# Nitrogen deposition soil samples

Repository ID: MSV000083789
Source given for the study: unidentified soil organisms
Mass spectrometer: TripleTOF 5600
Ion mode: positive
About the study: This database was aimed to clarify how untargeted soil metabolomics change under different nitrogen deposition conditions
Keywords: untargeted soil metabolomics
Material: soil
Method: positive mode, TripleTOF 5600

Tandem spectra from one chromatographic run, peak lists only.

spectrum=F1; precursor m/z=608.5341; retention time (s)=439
No.	Ion m/z	Intensity
1	121.104	3
2	135.117	3
3	149.132	3
4	167.114	3
5	169.123	3
6	233.227	9
7	243.208	3
8	261.226	4
9	278.199	2
10	279.234	16
11	296.258	100
12	297.255	2
13	311.118	3
14	313.237	3
//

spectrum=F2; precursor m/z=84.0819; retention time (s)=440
No.	Ion m/z	Intensity
1	41.041	23
2	42.036	100
3	43.056	12
4	43.062	4
5	57.936	6
//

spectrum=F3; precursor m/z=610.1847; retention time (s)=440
No.	Ion m/z	Intensity
1	73.047	7
2	107.083	3
3	109.098	3
4	127.112	4
5	135.118	4
6	147.068	5
7	167.145	3
8	221.077	3
9	221.088	18
10	233.224	4
11	263.234	8
12	266.993	14
13	267.016	3
14	279.230	14
15	280.268	26
16	281.048	22
17	281.244	15
18	295.229	4
19	296.259	100
20	297.261	10
21	298.270	13
22	313.232	4
23	318.237	25
24	355.071	60
25	374.192	4
26	401.010	6
27	592.471	6
28	610.184	33
//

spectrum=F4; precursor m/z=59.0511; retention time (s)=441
No.	Ion m/z	Intensity
1	41.045	7
2	42.013	9
3	43.022	100
4	44.030	5
5	59.052	15
//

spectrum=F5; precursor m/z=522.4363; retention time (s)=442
No.	Ion m/z	Intensity
1	55.059	2
2	73.066	100
3	129.074	15
4	145.119	36
5	157.100	17
6	159.115	4
7	217.186	15
8	237.143	20
9	522.429	8
//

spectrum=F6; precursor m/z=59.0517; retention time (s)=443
No.	Ion m/z	Intensity
1	41.039	6
2	42.012	13
3	42.025	3
4	43.021	100
5	44.027	2
6	59.049	7
//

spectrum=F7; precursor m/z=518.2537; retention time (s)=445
No.	Ion m/z	Intensity
1	80.051	100
2	133.067	2
3	149.061	6
4	151.075	26
5	163.073	3
6	175.107	2
7	177.055	7
8	203.107	7
9	205.123	13
10	207.099	3
11	219.066	5
12	233.082	32
13	383.108	5
14	383.146	73
15	439.212	54
16	439.239	9
//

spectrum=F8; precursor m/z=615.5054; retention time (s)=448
No.	Ion m/z	Intensity
1	227.193	7
2	228.206	5
3	317.219	2
4	317.247	2
5	318.241	100
6	319.242	14
7	320.255	34
8	477.162	3
9	597.398	4
10	597.430	3
//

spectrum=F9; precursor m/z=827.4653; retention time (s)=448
No.	Ion m/z	Intensity
1	151.076	1
2	181.090	1
3	296.260	2
4	318.240	1
5	353.280	4
6	354.262	4
7	371.322	3
8	383.134	5
9	383.160	2
10	405.187	1
11	439.210	13
12	513.335	2
13	529.291	3
14	567.544	3
15	690.325	3
16	736.276	5
17	792.396	7
18	809.344	4
19	809.521	2
20	827.459	100
//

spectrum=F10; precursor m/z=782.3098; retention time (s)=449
No.	Ion m/z	Intensity
1	308.285	6
2	308.298	3
3	309.290	5
4	343.120	7
5	383.151	8
6	439.226	5
7	677.190	15
8	709.227	100
9	729.438	4
10	733.248	9
11	765.282	26
//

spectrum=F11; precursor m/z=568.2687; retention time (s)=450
No.	Ion m/z	Intensity
1	79.057	2
2	80.050	100
3	84.083	2
4	95.084	6
5	105.069	28
6	119.046	8
7	195.034	5
8	231.171	5
9	249.116	11
10	265.139	8
11	273.167	8
12	277.219	8
13	369.165	2
14	430.160	2
15	462.143	10
16	462.165	11
17	462.190	25
18	489.224	32
19	489.245	8
20	508.189	5
21	533.331	5
22	533.361	11
//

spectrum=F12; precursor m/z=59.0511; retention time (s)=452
No.	Ion m/z	Intensity
1	41.041	9
2	42.013	9
3	43.021	100
4	59.053	12
//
